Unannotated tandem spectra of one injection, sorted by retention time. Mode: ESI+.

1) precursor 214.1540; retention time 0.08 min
85.0340(17.0) / 112.9672(5.9) / 113.0321(35.3) / 113.9467(9.1) / 127.0801(29.4) / 130.0461(12.1) / 130.0922(7.1) / 131.0795(6.4) / 154.9694(5.6) / 154.9988(6.9) / 155.0753(41.5) / 172.0990(15.0) / 172.1342(10.0) / 172.9809(32.7) / 179.0971(6.5) / 196.0078(8.5) / 196.1288(8.8) / 197.1196(100.0)

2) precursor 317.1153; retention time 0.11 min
59.0653(5.1) / 88.1108(3.9) / 98.9749(8.4) / 121.1079(2.3) / 190.9083(2.5) / 196.9169(5.2) / 213.0699(4.4) / 214.9529(4.4) / 256.9636(67.4) / 257.0000(2.8) / 258.2505(2.8) / 282.2520(6.4) / 300.1338(3.6) / 300.1592(3.0) / 300.2020(4.2) / 300.2424(4.2) / 300.2781(11.0) / 317.1169(100.0)

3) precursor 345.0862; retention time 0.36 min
75.9911(13.5) / 93.0161(27.0) / 95.0130(13.9) / 112.8919(16.2) / 181.9919(34.9) / 183.9907(100.0) / 185.9867(33.6) / 236.9906(19.8) / 238.9892(12.2) / 254.0964(8.4) / 255.0833(7.4) / 285.1605(12.2) / 289.9882(9.6) / 291.9933(17.3) / 327.1485(9.3) / 327.2410(8.4) / 328.0721(66.1) / 328.1968(80.6)

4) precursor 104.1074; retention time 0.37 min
58.0665(56.1) / 59.0742(6.3) / 60.0818(76.2) / 104.1046(100.0)

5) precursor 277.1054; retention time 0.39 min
96.9217(0.9) / 112.8953(45.6) / 136.9386(2.9) / 277.1043(100.0)

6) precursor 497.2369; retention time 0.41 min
136.9397(88.5) / 218.9431(66.9) / 234.9171(46.1) / 300.9459(35.2) / 316.9216(100.0) / 332.8950(25.4) / 398.9231(41.2) / 414.8998(8.8) / 497.2368(54.3)

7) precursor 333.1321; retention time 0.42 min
136.9397(100.0) / 234.9171(64.9) / 333.1327(55.5)

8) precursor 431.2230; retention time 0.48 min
104.1072(1.5) / 136.9394(14.2) / 166.9492(0.7) / 234.9158(15.3) / 235.0545(0.7) / 241.0845(0.7) / 251.0292(1.3) / 314.1845(0.7) / 328.1496(1.0) / 329.1556(1.1) / 332.8952(15.0) / 333.0702(1.5) / 342.1627(1.5) / 343.1779(1.2) / 402.1807(1.1) / 414.1859(1.4) / 416.2077(0.8) / 431.2243(100.0)

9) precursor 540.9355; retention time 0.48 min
112.8942(22.8) / 114.8928(15.8) / 136.9404(15.3) / 218.9565(9.8) / 234.9225(10.1) / 276.9020(14.1) / 278.9001(14.2) / 278.9536(15.0) / 292.8817(12.6) / 294.9289(31.1) / 316.9502(11.8) / 360.9640(36.8) / 376.9369(100.0) / 392.9220(13.1) / 443.1062(19.9) / 480.9478(12.4) / 481.1691(10.4) / 540.9318(96.6)

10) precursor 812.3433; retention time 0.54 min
398.2429(2.5) / 425.1381(100.0) / 426.1413(96.7)

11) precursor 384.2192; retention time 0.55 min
59.0622(18.2) / 88.1106(0.6) / 137.0293(0.8) / 139.1149(0.6) / 157.1043(0.8) / 161.1315(0.9) / 302.1385(3.1) / 349.2379(0.9) / 356.2401(1.3) / 366.3017(1.0) / 367.1869(1.3) / 367.2477(2.1) / 367.2702(4.9) / 384.2166(100.0)

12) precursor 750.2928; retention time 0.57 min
364.1208(100.0) / 425.1380(26.1) / 750.2986(23.4)

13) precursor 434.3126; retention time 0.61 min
59.0628(12.7) / 119.0849(3.5) / 120.0891(2.5) / 121.0934(0.7) / 135.0795(1.4) / 136.0832(1.2) / 282.1423(0.7) / 283.1469(0.7) / 376.2612(2.7) / 417.2181(14.5) / 434.3136(100.0)

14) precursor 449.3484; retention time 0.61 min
74.0976(12.7) / 133.0635(1.4) / 134.0656(0.9) / 297.1347(1.3) / 298.1428(0.8) / 302.1951(0.8) / 318.2950(0.6) / 376.2613(11.8) / 432.1975(0.9) / 432.2198(0.9) / 449.3500(100.0)

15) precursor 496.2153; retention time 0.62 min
398.2446(13.1) / 414.2180(100.0)

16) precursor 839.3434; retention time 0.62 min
425.1389(30.4) / 453.1698(100.0) / 463.3673(28.2) / 464.3698(35.5) / 839.3457(21.5)

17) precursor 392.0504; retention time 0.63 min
88.1126(6.4) / 127.0737(4.8) / 149.0208(30.8) / 150.0260(7.9) / 167.0324(7.8) / 279.1575(2.9) / 308.2048(4.5) / 311.1917(3.0) / 318.3068(4.6) / 333.1728(4.7) / 357.2446(6.5) / 374.2397(19.9) / 374.2775(2.5) / 375.2179(5.0) / 375.2411(17.6) / 375.2537(17.7) / 376.2609(100.0)

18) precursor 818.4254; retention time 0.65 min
105.0739(2.5) / 119.0873(9.5) / 135.0771(3.6) / 281.1354(10.1) / 376.2535(2.4) / 387.1827(26.6) / 404.1988(11.0) / 404.2104(6.7) / 414.2137(5.7) / 415.2122(100.0) / 432.2396(56.0) / 454.1719(2.1) / 633.5606(4.0) / 633.5859(18.3)

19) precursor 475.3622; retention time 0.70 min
59.0629(14.0) / 60.0645(2.0) / 88.1126(1.1) / 100.1117(5.6) / 119.0854(1.8) / 120.0905(1.1) / 302.1882(1.6) / 317.1110(1.2) / 376.2601(51.5) / 377.2670(2.2) / 415.2153(3.6) / 416.2123(5.7) / 458.2160(1.4) / 475.3638(100.0)

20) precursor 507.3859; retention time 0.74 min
58.0690(2.5) / 115.0874(2.6) / 132.1123(2.3) / 132.1376(20.7) / 140.1421(5.5) / 300.2787(100.0) / 300.7839(3.6) / 347.3012(2.4) / 376.2682(5.9) / 409.2041(3.3) / 425.1393(6.8) / 460.4097(27.5) / 486.4155(5.0) / 486.4398(6.3) / 490.3533(2.4) / 498.8667(2.7) / 507.3793(55.8)

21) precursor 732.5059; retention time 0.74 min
318.3003(100.0) / 453.1687(14.9) / 454.1708(21.5) / 732.5168(13.8)

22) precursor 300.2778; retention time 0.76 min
58.0676(20.8) / 123.1153(1.2) / 139.0732(0.8) / 140.1431(20.7) / 149.1310(0.9) / 171.1218(1.0) / 209.1514(7.6) / 235.1674(8.1) / 259.1655(1.0) / 261.1838(2.2) / 263.7340(5.5) / 265.1827(0.8) / 265.2191(2.6) / 275.1986(3.6) / 283.1453(1.6) / 283.1812(1.9) / 283.2264(2.3) / 300.2795(100.0)

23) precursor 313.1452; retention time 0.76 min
59.0618(2.4) / 65.0380(2.5) / 91.0544(70.5) / 121.0280(6.1) / 133.0999(4.1) / 149.0234(100.0) / 149.0584(13.8) / 205.0879(33.2) / 239.0712(2.4) / 253.1546(5.3) / 285.1748(6.8) / 295.1481(3.1) / 295.1724(3.8) / 295.2271(9.4) / 295.2573(3.1) / 296.1844(3.1) / 296.2284(16.1) / 313.1481(63.7)

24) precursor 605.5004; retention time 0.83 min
230.2468(91.9) / 545.2773(2.8) / 588.3961(2.0) / 605.5026(100.0)

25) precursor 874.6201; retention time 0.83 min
460.4120(100.0) / 689.6447(33.3) / 874.6218(77.9)

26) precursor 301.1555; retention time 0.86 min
58.0673(100.0) / 59.0704(13.2) / 140.1435(76.4) / 141.1464(31.0) / 180.9772(5.5) / 208.1725(4.6) / 209.1488(24.2) / 210.1557(13.0) / 235.1666(29.6) / 236.1696(17.7) / 240.2335(18.5) / 259.1689(6.2) / 261.1808(6.5) / 262.1842(6.0) / 264.2346(27.3) / 275.1976(9.1) / 276.2037(8.2) / 284.2326(4.4)

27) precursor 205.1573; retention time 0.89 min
77.0384(9.3) / 79.0562(3.0) / 91.0556(2.4) / 107.0490(95.2) / 121.0303(2.0) / 121.0647(12.5) / 135.0802(100.0) / 149.0222(20.7) / 149.0954(12.9) / 163.1117(15.6) / 205.1582(55.6)

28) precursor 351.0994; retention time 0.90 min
113.0475(2.3) / 137.0951(2.5) / 145.0609(2.6) / 149.0652(3.3) / 229.1229(6.5) / 250.1271(3.4) / 250.2014(2.1) / 291.1971(3.7) / 333.2586(34.5) / 334.2047(2.9) / 334.2570(100.0) / 334.2974(5.9) / 351.0947(87.5)

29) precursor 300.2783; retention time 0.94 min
58.0673(15.8) / 123.1159(0.9) / 130.9342(0.9) / 140.1425(16.0) / 209.1505(5.5) / 216.1636(0.7) / 235.1671(6.9) / 261.1844(1.6) / 263.7348(6.3) / 265.1823(0.8) / 265.2169(1.8) / 275.1984(2.9) / 282.2520(0.8) / 282.3050(1.1) / 283.1533(0.9) / 283.1870(1.1) / 283.2282(3.4) / 300.2779(100.0)

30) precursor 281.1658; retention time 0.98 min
93.0335(2.0) / 95.0882(2.9) / 121.0297(3.9) / 122.0312(2.6) / 123.0318(3.0) / 133.1035(2.8) / 149.0220(53.0) / 150.0258(72.5) / 151.0284(100.0) / 205.0852(2.1) / 206.0884(10.9) / 207.0929(21.7) / 225.1500(2.4) / 245.2254(2.9) / 263.2063(3.1) / 263.2494(5.2) / 281.1634(31.9)

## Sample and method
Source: Mus musculus
Material: dorsal root ganglia
Treatment: high-fat diet plus streptozotocin
Strain: C57BL/6
Time: 24 weeks of age
Data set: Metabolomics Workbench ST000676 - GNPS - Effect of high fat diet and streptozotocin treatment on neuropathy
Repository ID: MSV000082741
